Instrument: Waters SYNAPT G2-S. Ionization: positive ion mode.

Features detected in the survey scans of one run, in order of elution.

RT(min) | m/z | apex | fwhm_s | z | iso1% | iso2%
13.71 | 807.920 | 3.7e3 | 25 | - | - | -
13.71 | 808.320 | 3.7e3 | 30 | - | - | -
13.71 | 676.450 | 3.6e3 | 46 | - | - | -
13.71 | 808.274 | 3.3e3 | 25 | - | - | -
13.71 | 809.002 | 3.3e3 | 30 | - | - | -
13.71 | 806.920 | 3.1e3 | 35 | - | - | -
13.71 | 808.303 | 2.4e3 | 44 | - | - | -
13.71 | 809.350 | 1.8e3 | 25 | - | - | -
13.77 | 597.482 | 6.7e3 | 46 | 1 | 41 | -
13.77 | 686.434 | 6.5e3 | 21 | - | - | -
13.77 | 671.498 | 5.4e3 | 26 | 1 | 53 | -
13.77 | 698.433 | 5.0e3 | 18 | - | - | -
13.77 | 807.956 | 3.9e3 | 30 | - | - | -
13.77 | 807.494 | 3.5e3 | 26 | 3 | 111 | -
13.77 | 414.334 | 3.2e3 | 16 | - | - | -
13.77 | 808.076 | 3.2e3 | 43 | 3 | 80 | -
13.77 | 716.438 | 3.0e3 | 25 | - | - | -
13.77 | 807.126 | 2.6e3 | 30 | 3 | 180 | -
13.77 | 827.528 | 2.6e3 | 34 | - | - | -
13.77 | 576.504 | 2.5e3 | 35 | - | - | -
13.86 | 311.125 | 7.0e3 | 25 | - | - | -
13.86 | 282.278 | 6.4e3 | 25 | - | - | -
13.86 | 808.030 | 3.4e3 | 39 | 3 | 75 | -
13.86 | 808.191 | 3.3e3 | 39 | 2 | 93 | -
13.86 | 806.998 | 3.1e3 | 30 | 3 | 81 | -
13.86 | 807.434 | 2.8e3 | 39 | 3 | 155 | -
13.86 | 806.469 | 2.6e3 | 48 | - | - | -
13.86 | 807.029 | 2.3e3 | 16 | 3 | 133 | -
13.86 | 808.145 | 2.3e3 | 21 | 3 | 146 | -
13.86 | 807.255 | 1.9e3 | 18 | 2 | 124 | -
13.86 | 770.548 | 1.7e3 | 21 | - | - | -
13.92 | 806.958 | 3.9e3 | 30 | 2 | 122 | -
13.92 | 807.999 | 3.3e3 | 30 | 3 | 87 | -
13.92 | 807.218 | 3.1e3 | 30 | 2 | 76 | -
13.92 | 829.469 | 3.0e3 | 39 | - | - | -
13.98 | 840.541 | 4.5e3 | 30 | - | - | -
13.98 | 285.220 | 4.4e3 | 18 | - | - | -
13.98 | 627.289 | 3.5e3 | 42 | - | - | -
13.98 | 808.213 | 3.2e3 | 30 | - | - | -
14.06 | 540.390 | 3.9e3 | 34 | - | - | -
14.06 | 807.483 | 3.0e3 | 74 | 3 | 132 | -
14.13 | 520.373 | 4.7e3 | 30 | - | - | -
14.13 | 601.274 | 3.2e3 | 39 | - | - | -
14.13 | 718.533 | 2.8e3 | 30 | - | - | -
14.21 | 641.266 | 4.9e3 | 51 | - | - | -
14.21 | 789.542 | 3.1e3 | 18 | - | - | -
14.21 | 617.512 | 2.4e3 | 86 | - | - | -
14.27 | 719.525 | 7.4e3 | 47 | - | - | -
14.27 | 811.464 | 6.1e3 | 43 | - | - | -
14.27 | 749.518 | 5.7e3 | 18 | - | - | -
14.27 | 832.531 | 5.5e3 | 51 | - | - | -
14.27 | 822.595 | 4.7e3 | 73 | - | - | -
14.27 | 843.507 | 4.7e3 | 104 | - | - | -
14.27 | 738.460 | 4.4e3 | 39 | - | - | -
14.27 | 720.462 | 4.3e3 | 26 | - | - | -
14.27 | 763.461 | 4.1e3 | 44 | - | - | -
14.27 | 836.492 | 3.8e3 | 30 | - | - | -
14.27 | 717.559 | 3.7e3 | 86 | - | - | -
14.27 | 832.505 | 3.2e3 | 46 | - | - | -
14.27 | 758.482 | 3.0e3 | 65 | - | - | -
14.27 | 463.220 | 2.7e3 | 47 | - | - | -
14.27 | 735.432 | 2.5e3 | 51 | - | - | -
14.27 | 760.497 | 1.8e3 | 47 | - | - | -
14.36 | 740.462 | 5.4e3 | 35 | - | - | -
14.36 | 684.199 | 5.3e3 | 34 | 1 | 61 | 55
14.36 | 842.501 | 4.7e3 | 39 | - | - | -
14.36 | 551.500 | 4.6e3 | 42 | - | - | -
14.36 | 744.464 | 3.7e3 | 46 | - | - | -
14.36 | 485.202 | 3.4e3 | 34 | - | - | -
14.36 | 425.324 | 3.3e3 | 56 | - | - | -
14.36 | 317.062 | 3.0e3 | 47 | - | - | -
14.36 | 607.492 | 2.8e3 | 86 | - | - | -
14.42 | 698.589 | 7.8e3 | 47 | 1 | 49 | -
14.42 | 791.540 | 5.2e3 | 30 | - | - | -
14.42 | 789.612 | 4.1e3 | 60 | - | - | -
14.42 | 579.531 | 3.7e3 | 86 | - | - | -
14.42 | 769.588 | 3.2e3 | 35 | - | - | -
14.42 | 809.508 | 2.9e3 | 81 | - | - | -
14.42 | 589.479 | 2.9e3 | 69 | - | - | -
14.42 | 692.651 | 1.8e3 | 35 | - | - | -
14.42 | 848.614 | 1.8e3 | 60 | - | - | -
14.48 | 800.456 | 7.5e3 | 16 | 1 | 49 | -
14.48 | 339.287 | 4.7e3 | 35 | - | - | -
14.48 | 270.229 | 2.7e3 | 51 | - | - | -
14.48 | 441.237 | 2.6e3 | 51 | - | - | -
14.56 | 595.241 | 7.4e3 | 21 | - | - | -
14.56 | 557.285 | 7.4e3 | 21 | - | - | -
14.56 | 826.472 | 6.6e3 | 21 | - | - | -
14.56 | 842.584 | 6.4e3 | 51 | - | - | -
14.56 | 601.248 | 5.7e3 | 26 | - | - | -
14.56 | 386.276 | 5.5e3 | 34 | - | - | -
14.56 | 712.604 | 3.9e3 | 78 | - | - | -
14.56 | 817.578 | 3.8e3 | 72 | - | - | -
14.56 | 635.520 | 3.0e3 | 90 | - | - | -
14.56 | 786.527 | 2.9e3 | 34 | - | - | -
14.56 | 362.235 | 2.8e3 | 21 | - | - | -
14.56 | 633.503 | 1.9e3 | 39 | - | - | -
14.56 | 649.477 | 1.8e3 | 26 | - | - | -
14.63 | 794.603 | 7.5e3 | 46 | 1 | 47 | -
14.63 | 842.512 | 5.4e3 | 65 | - | - | -
14.63 | 628.546 | 4.8e3 | 42 | - | - | -
14.63 | 768.588 | 4.5e3 | 44 | - | - | -
14.63 | 818.494 | 4.3e3 | 17 | - | - | -
14.63 | 739.464 | 3.5e3 | 39 | - | - | -
14.63 | 719.510 | 3.0e3 | 51 | - | - | -
14.63 | 523.469 | 2.9e3 | 46 | - | - | -
14.63 | 155.010 | 2.2e3 | 51 | - | - | -
14.63 | 124.087 | 2.0e3 | 35 | - | - | -
14.63 | 819.523 | 1.7e3 | 30 | - | - | -
14.71 | 480.211 | 4.3e3 | 21 | - | - | -
14.71 | 603.530 | 2.3e3 | 26 | - | - | -
14.77 | 809.530 | 4.6e3 | 30 | - | - | -
14.77 | 311.293 | 4.6e3 | 21 | - | - | -
14.77 | 267.210 | 3.7e3 | 18 | - | - | -
14.77 | 148.004 | 3.3e3 | 21 | - | - | -
14.77 | 784.028 | 2.5e3 | 25 | - | - | -
14.77 | 670.557 | 2.4e3 | 26 | - | - | -
14.77 | 783.109 | 2.2e3 | 16 | 3 | 184 | -
14.86 | 149.023 | 7.8e3 | 18 | - | - | -
14.86 | 735.567 | 5.8e3 | 65 | - | - | -
14.86 | 783.952 | 2.6e3 | 25 | - | - | -
14.86 | 784.095 | 2.5e3 | 21 | - | - | -
14.86 | 783.917 | 2.5e3 | 16 | - | - | -
14.92 | 747.566 | 5.1e3 | 60 | - | - | -
14.92 | 784.124 | 4.3e3 | 25 | - | - | -
14.92 | 126.022 | 3.8e3 | 26 | - | - | -
14.92 | 773.580 | 3.7e3 | 55 | - | - | -
14.92 | 801.496 | 3.2e3 | 25 | - | - | -
14.92 | 782.953 | 3.1e3 | 25 | 2 | 127 | -
14.92 | 831.632 | 3.0e3 | 42 | - | - | -
14.92 | 783.299 | 2.2e3 | 16 | 2 | 148 | -
14.98 | 783.861 | 7.6e3 | 21 | - | - | -
14.98 | 794.566 | 7.3e3 | 46 | - | - | -
14.98 | 590.355 | 6.9e3 | 69 | - | - | -
14.98 | 432.214 | 6.3e3 | 16 | - | - | -
14.98 | 647.499 | 6.3e3 | 25 | - | - | -
14.98 | 788.469 | 4.5e3 | 30 | - | - | -
14.98 | 801.541 | 4.1e3 | 76 | - | - | -
14.98 | 795.525 | 4.1e3 | 69 | - | - | -
14.98 | 410.232 | 3.4e3 | 16 | - | - | -
14.98 | 772.537 | 3.3e3 | 65 | 1 | 78 | -
14.98 | 724.602 | 2.8e3 | 42 | - | - | -
15.06 | 708.507 | 7.7e3 | 30 | 1 | 68 | -
15.06 | 721.504 | 6.0e3 | 21 | - | - | -
15.06 | 784.185 | 3.6e3 | 26 | - | - | -
15.06 | 774.519 | 3.2e3 | 86 | - | - | -
15.13 | 804.504 | 3.3e3 | 39 | - | - | -
15.21 | 740.461 | 6.2e3 | 26 | - | - | -
15.21 | 772.586 | 5.7e3 | 30 | - | - | -
15.21 | 817.568 | 4.2e3 | 39 | - | - | -
15.21 | 745.540 | 3.8e3 | 21 | - | - | -
15.27 | 591.361 | 7.2e3 | 30 | - | - | -
15.27 | 754.470 | 5.1e3 | 21 | - | - | -
15.27 | 691.489 | 2.3e3 | 16 | - | - | -
15.36 | 415.035 | 7.7e3 | 21 | - | - | -
15.36 | 503.106 | 5.8e3 | 21 | - | - | -
15.36 | 783.490 | 5.8e3 | 43 | - | - | -
15.36 | 429.087 | 5.4e3 | 21 | - | - | -
15.36 | 786.514 | 4.4e3 | 94 | - | - | -
15.36 | 207.032 | 3.8e3 | 16 | - | - | -
15.36 | 782.467 | 2.4e3 | 43 | - | - | -
15.42 | 789.536 | 6.8e3 | 35 | - | - | -
15.42 | 230.247 | 6.6e3 | 99 | - | - | -
15.42 | 816.568 | 6.5e3 | 64 | - | - | -
15.42 | 826.493 | 4.6e3 | 26 | - | - | -
15.42 | 792.542 | 4.5e3 | 16 | - | - | -
15.42 | 844.601 | 4.4e3 | 30 | - | - | -
15.42 | 779.148 | 4.3e3 | 18 | 1 | 73 | 63
15.42 | 387.285 | 2.3e3 | 69 | - | - | -
15.48 | 772.578 | 8.0e3 | 26 | 1 | 57 | -
15.48 | 641.265 | 5.1e3 | 30 | - | - | -
15.48 | 806.504 | 5.0e3 | 16 | 1 | 64 | -
15.48 | 784.502 | 4.8e3 | 25 | - | - | -
15.48 | 772.492 | 4.7e3 | 56 | - | - | -
15.48 | 818.601 | 4.6e3 | 18 | 1 | 54 | -
15.48 | 669.295 | 4.5e3 | 12 | - | - | -
15.48 | 587.292 | 4.4e3 | 17 | - | - | -
15.48 | 829.560 | 3.0e3 | 26 | - | - | -
15.48 | 706.535 | 2.8e3 | 21 | - | - | -
15.48 | 311.236 | 2.6e3 | 25 | - | - | -
15.48 | 271.240 | 2.3e3 | 21 | - | - | -
15.48 | 593.267 | 2.0e3 | 25 | - | - | -
15.48 | 104.107 | 1.8e3 | 21 | - | - | -
15.56 | 725.553 | 6.2e3 | 17 | 1 | 41 | -
15.56 | 317.062 | 6.1e3 | 17 | - | - | -
15.56 | 441.237 | 5.4e3 | 21 | - | - | -
15.56 | 703.570 | 5.3e3 | 48 | 1 | 52 | -
15.56 | 463.218 | 5.0e3 | 17 | - | - | -
15.56 | 597.484 | 4.0e3 | 25 | - | - | -
15.56 | 835.520 | 3.4e3 | 16 | - | - | -
15.56 | 838.500 | 3.4e3 | 25 | - | - | -
15.56 | 749.497 | 2.6e3 | 21 | - | - | -
15.56 | 657.241 | 2.1e3 | 17 | - | - | -
15.63 | 449.264 | 7.3e3 | 17 | - | - | -
15.63 | 393.238 | 7.2e3 | 17 | - | - | -
15.63 | 507.266 | 6.7e3 | 21 | - | - | -
15.63 | 155.010 | 5.8e3 | 21 | - | - | -
15.63 | 562.324 | 5.8e3 | 21 | - | - | -
15.63 | 335.072 | 4.0e3 | 21 | - | - | -
15.63 | 627.289 | 3.7e3 | 17 | - | - | -
15.63 | 521.264 | 3.3e3 | 21 | - | - | -
15.63 | 651.532 | 3.3e3 | 21 | - | - | -
15.63 | 126.022 | 2.8e3 | 17 | - | - | -
15.63 | 464.384 | 2.1e3 | 17 | - | - | -
15.63 | 103.956 | 1.8e3 | 21 | - | - | -
15.92 | 792.686 | 7.3e3 | 16 | - | - | -
15.92 | 763.362 | 6.7e3 | 16 | 3 | 160 | -
15.92 | 761.451 | 6.1e3 | 16 | - | - | -
15.92 | 827.396 | 4.4e3 | 21 | - | - | -
15.98 | 770.464 | 7.1e3 | 25 | - | - | -
15.98 | 762.504 | 7.1e3 | 35 | - | - | -
15.98 | 799.475 | 7.1e3 | 21 | - | - | -
15.98 | 793.175 | 6.9e3 | 21 | - | - | -
15.98 | 793.228 | 6.3e3 | 16 | - | - | -
15.98 | 829.491 | 6.2e3 | 16 | - | - | -
15.98 | 827.624 | 6.1e3 | 12 | - | - | -
15.98 | 839.305 | 5.9e3 | 17 | - | - | -
15.98 | 827.086 | 5.6e3 | 16 | 2 | 108 | -
15.98 | 799.561 | 5.5e3 | 21 | - | - | -
15.98 | 763.225 | 5.5e3 | 25 | - | - | -
15.98 | 839.406 | 5.5e3 | 21 | - | - | -
15.98 | 793.061 | 5.4e3 | 26 | - | - | -
15.98 | 841.567 | 4.7e3 | 76 | - | - | -
16.06 | 839.495 | 7.0e3 | 17 | - | - | -
16.06 | 763.181 | 6.3e3 | 30 | - | - | -
16.06 | 839.451 | 6.2e3 | 30 | - | - | -
16.06 | 230.889 | 6.0e3 | 33 | - | - | -
16.06 | 770.517 | 5.4e3 | 26 | - | - | -
16.06 | 761.570 | 4.7e3 | 34 | - | - | -
16.06 | 763.139 | 4.6e3 | 25 | - | - | -
16.06 | 141.958 | 3.7e3 | 26 | - | - | -
16.20 | 190.933 | 3.5e3 | 20 | - | - | -
16.20 | 258.885 | 2.6e3 | 25 | - | - | -
16.20 | 217.859 | 2.3e3 | 17 | - | - | -
16.26 | 301.074 | 2.4e3 | 41 | - | - | -
16.26 | 280.096 | 1.8e3 | 32 | - | - | -
16.26 | 262.861 | 1.4e3 | 20 | - | - | -
16.26 | 347.815 | 1.3e3 | 36 | - | - | -
16.26 | 363.789 | 1.1e3 | 20 | - | - | -
16.34 | 295.836 | 1.8e3 | 32 | - | - | -
16.34 | 518.319 | 1.6e3 | 33 | - | - | -
16.34 | 412.763 | 1.0e3 | 44 | - | - | -
16.34 | 462.264 | 8.8e2 | 17 | - | - | -
16.40 | 496.338 | 1.2e3 | 20 | - | - | -
16.40 | 317.816 | 6.8e2 | 20 | - | - | -
16.40 | 297.835 | 6.7e2 | 31 | - | - | -
16.40 | 275.888 | 6.1e2 | 48 | - | - | -
16.40 | 542.320 | 5.8e2 | 28 | - | - | -
16.46 | 336.862 | 5.6e2 | 20 | - | - | -
16.46 | 434.744 | 5.4e2 | 31 | - | - | -
16.46 | 309.860 | 4.9e2 | 25 | - | - | -
16.46 | 379.788 | 4.7e2 | 48 | - | - | -
16.46 | 479.740 | 3.0e2 | 87 | - | - | -
16.54 | 307.860 | 3.1e3 | 84 | - | - | -
16.54 | 279.864 | 1.7e3 | 53 | 1 | 25 | -
16.54 | 392.815 | 9.4e2 | 61 | - | - | -
16.54 | 396.792 | 8.8e2 | 79 | - | - | -
16.54 | 385.837 | 8.1e2 | 48 | - | - | -
16.54 | 308.872 | 7.2e2 | 28 | - | - | -
16.54 | 429.238 | 6.8e2 | 23 | - | - | -
16.54 | 544.336 | 5.6e2 | 51 | - | - | -
16.54 | 350.890 | 5.5e2 | 76 | - | - | -
16.54 | 355.803 | 5.1e2 | 44 | - | - | -
16.54 | 357.837 | 5.0e2 | 15 | - | - | -
16.54 | 398.832 | 2.7e2 | 28 | - | - | -
16.59 | 367.832 | 1.1e3 | 20 | 1 | 38 | -
16.59 | 402.804 | 1.0e3 | 56 | - | - | -
16.59 | 329.842 | 8.1e2 | 63 | - | - | -
16.59 | 301.845 | 7.9e2 | 49 | - | - | -
16.59 | 324.832 | 6.6e2 | 107 | - | - | -
16.59 | 411.755 | 6.3e2 | 31 | - | - | -
16.59 | 519.322 | 6.1e2 | 40 | - | - | -
16.59 | 357.808 | 5.9e2 | 92 | - | - | -
16.59 | 309.936 | 5.0e2 | 36 | - | - | -
16.59 | 484.726 | 4.4e2 | 51 | - | - | -
16.59 | 363.814 | 3.6e2 | 56 | - | - | -
16.59 | 251.868 | 3.4e2 | 36 | - | - | -
16.59 | 501.762 | 3.3e2 | 36 | - | - | -
16.59 | 469.754 | 3.2e2 | 61 | - | - | -
16.59 | 518.734 | 2.8e2 | 44 | - | - | -
16.59 | 314.880 | 2.5e2 | 56 | - | - | -
16.59 | 334.789 | 2.2e2 | 41 | - | - | -
16.67 | 339.833 | 1.0e3 | 108 | - | - | -
16.67 | 357.844 | 7.6e2 | 79 | - | - | -
16.67 | 348.886 | 7.0e2 | 63 | - | - | -
16.67 | 414.270 | 6.4e2 | 21 | - | - | -
16.67 | 397.794 | 5.1e2 | 25 | - | - | -
16.67 | 479.746 | 5.0e2 | 51 | - | - | -
16.67 | 368.829 | 4.9e2 | 36 | - | - | -
16.67 | 454.792 | 4.2e2 | 49 | - | - | -
16.67 | 468.755 | 3.9e2 | 23 | - | - | -
16.67 | 419.770 | 3.8e2 | 28 | - | - | -
16.67 | 282.908 | 3.6e2 | 44 | - | - | -
16.67 | 434.776 | 3.3e2 | 23 | - | - | -
16.67 | 475.776 | 2.9e2 | 52 | - | - | -
16.67 | 414.837 | 2.3e2 | 41 | - | - | -
16.67 | 442.764 | 2.1e2 | 44 | - | - | -
16.73 | 334.821 | 1.0e3 | 63 | - | - | -
16.73 | 419.783 | 6.7e2 | 28 | - | - | -
16.73 | 418.772 | 6.1e2 | 48 | - | - | -
16.73 | 496.333 | 4.7e2 | 49 | - | - | -
16.73 | 386.804 | 4.2e2 | 108 | - | - | -
16.73 | 381.819 | 3.7e2 | 43 | - | - | -
16.73 | 352.831 | 3.7e2 | 72 | - | - | -
16.73 | 353.833 | 3.1e2 | 84 | - | - | -
16.73 | 464.774 | 3.0e2 | 44 | - | - | -
16.73 | 451.755 | 2.7e2 | 31 | - | - | -
16.73 | 462.265 | 2.1e2 | 84 | - | - | -
16.81 | 402.809 | 7.2e2 | 39 | - | - | -
16.81 | 484.759 | 5.2e2 | 36 | - | - | -
16.81 | 470.790 | 4.1e2 | 49 | - | - | -
16.81 | 400.809 | 3.9e2 | 64 | - | - | -
16.87 | 401.802 | 7.7e2 | 56 | - | - | -
16.87 | 419.778 | 6.7e2 | 67 | - | - | -
16.87 | 379.823 | 6.6e2 | 44 | - | - | -
16.87 | 470.796 | 5.2e2 | 56 | - | - | -
16.87 | 389.809 | 5.2e2 | 28 | - | - | -
16.87 | 363.860 | 4.9e2 | 40 | - | - | -
16.87 | 302.079 | 4.8e2 | 52 | - | - | -
16.87 | 469.784 | 3.6e2 | 28 | - | - | -
16.87 | 370.838 | 3.5e2 | 69 | - | - | -
16.87 | 477.774 | 3.3e2 | 69 | - | - | -
16.87 | 263.866 | 2.5e2 | 31 | - | - | -
16.92 | 387.836 | 4.9e2 | 36 | - | - | -
16.92 | 403.809 | 4.3e2 | 36 | - | - | -
16.92 | 341.830 | 3.7e2 | 48 | - | - | -
16.92 | 393.817 | 3.5e2 | 48 | - | - | -
16.92 | 474.771 | 3.4e2 | 162 | - | - | -
16.92 | 370.053 | 3.0e2 | 79 | - | - | -
16.92 | 374.813 | 2.9e2 | 33 | - | - | -
16.92 | 365.101 | 2.8e2 | 28 | - | - | -
16.92 | 503.766 | 2.4e2 | 36 | - | - | -
16.92 | 516.736 | 2.2e2 | 41 | - | - | -
17.00 | 295.869 | 5.3e2 | 40 | - | - | -
17.00 | 345.856 | 5.2e2 | 64 | - | - | -
17.00 | 453.781 | 4.5e2 | 44 | - | - | -
17.00 | 325.836 | 3.8e2 | 59 | - | - | -
17.00 | 462.776 | 3.7e2 | 51 | - | - | -
17.00 | 434.784 | 3.7e2 | 36 | - | - | -
17.00 | 289.858 | 3.5e2 | 79 | - | - | -
17.00 | 290.861 | 2.9e2 | 60 | - | - | -
17.00 | 356.801 | 2.6e2 | 28 | - | - | -
17.06 | 329.845 | 8.9e2 | 135 | - | - | -
17.06 | 412.792 | 6.0e2 | 51 | - | - | -
17.06 | 305.868 | 3.5e2 | 92 | - | - | -
17.06 | 447.777 | 3.4e2 | 48 | - | - | -
17.06 | 390.820 | 2.8e2 | 61 | - | - | -
17.06 | 367.798 | 2.8e2 | 56 | - | - | -
17.06 | 398.829 | 2.3e2 | 20 | - | - | -
17.06 | 262.866 | 2.3e2 | 43 | - | - | -
17.14 | 456.762 | 4.1e2 | 75 | - | - | -
17.14 | 492.773 | 3.9e2 | 56 | - | - | -
17.14 | 341.839 | 3.7e2 | 92 | - | - | -
17.14 | 457.764 | 3.4e2 | 48 | - | - | -
17.14 | 439.797 | 3.1e2 | 31 | - | - | -
17.14 | 430.915 | 2.5e2 | 36 | - | - | -
17.14 | 269.877 | 2.5e2 | 28 | - | - | -
17.14 | 395.801 | 2.2e2 | 20 | - | - | -
17.14 | 463.766 | 1.9e2 | 24 | - | - | -
17.20 | 308.867 | 8.0e2 | 28 | - | - | -
17.20 | 347.851 | 7.6e2 | 44 | - | - | -
17.20 | 376.854 | 4.2e2 | 39 | - | - | -
17.20 | 495.747 | 2.2e2 | 31 | - | - | -
17.20 | 502.761 | 2.0e2 | 31 | - | - | -
17.28 | 385.842 | 1.0e3 | 143 | - | - | -
17.28 | 469.792 | 5.1e2 | 84 | - | - | -
17.28 | 403.793 | 3.6e2 | 52 | - | - | -
17.28 | 461.769 | 3.4e2 | 88 | - | - | -
17.28 | 435.784 | 3.4e2 | 61 | - | - | -
17.28 | 479.755 | 2.9e2 | 36 | - | - | -
17.28 | 489.736 | 2.7e2 | 60 | - | - | -
17.28 | 483.719 | 2.5e2 | 36 | - | - | -
17.28 | 425.789 | 2.3e2 | 33 | - | - | -
17.33 | 369.835 | 7.4e2 | 72 | - | - | -
17.33 | 136.062 | 7.4e2 | 56 | - | - | -
17.33 | 424.789 | 4.8e2 | 88 | - | - | -
17.33 | 377.852 | 4.6e2 | 44 | - | - | -
17.33 | 397.796 | 3.4e2 | 150 | - | - | -
17.33 | 554.747 | 3.1e2 | 48 | - | - | -
17.33 | 135.003 | 2.5e2 | 44 | - | - | -
17.33 | 534.287 | 2.4e2 | 39 | - | - | -
17.33 | 432.802 | 2.2e2 | 39 | - | - | -
17.33 | 355.808 | 2.0e2 | 28 | - | - | -
17.39 | 664.171 | 5.7e2 | 67 | - | - | -
17.39 | 318.858 | 5.5e2 | 28 | - | - | -
17.39 | 295.869 | 4.5e2 | 115 | - | - | -
17.39 | 613.156 | 3.0e2 | 95 | - | - | -
17.39 | 461.777 | 2.6e2 | 84 | - | - | -
17.39 | 463.775 | 2.5e2 | 51 | - | - | -
17.39 | 263.871 | 2.4e2 | 36 | - | - | -
17.39 | 472.761 | 1.7e2 | 24 | - | - | -
17.47 | 438.823 | 2.7e2 | 48 | - | - | -
17.47 | 464.749 | 2.5e2 | 48 | - | - | -
17.47 | 324.892 | 1.9e2 | 31 | - | - | -
17.52 | 367.827 | 6.0e2 | 31 | - | - | -
17.52 | 394.789 | 4.3e2 | 79 | - | - | -
17.52 | 417.779 | 3.1e2 | 20 | - | - | -
17.52 | 201.889 | 2.4e2 | 31 | - | - | -
17.52 | 379.794 | 1.8e2 | 39 | - | - | -
17.52 | 446.772 | 1.8e2 | 31 | - | - | -
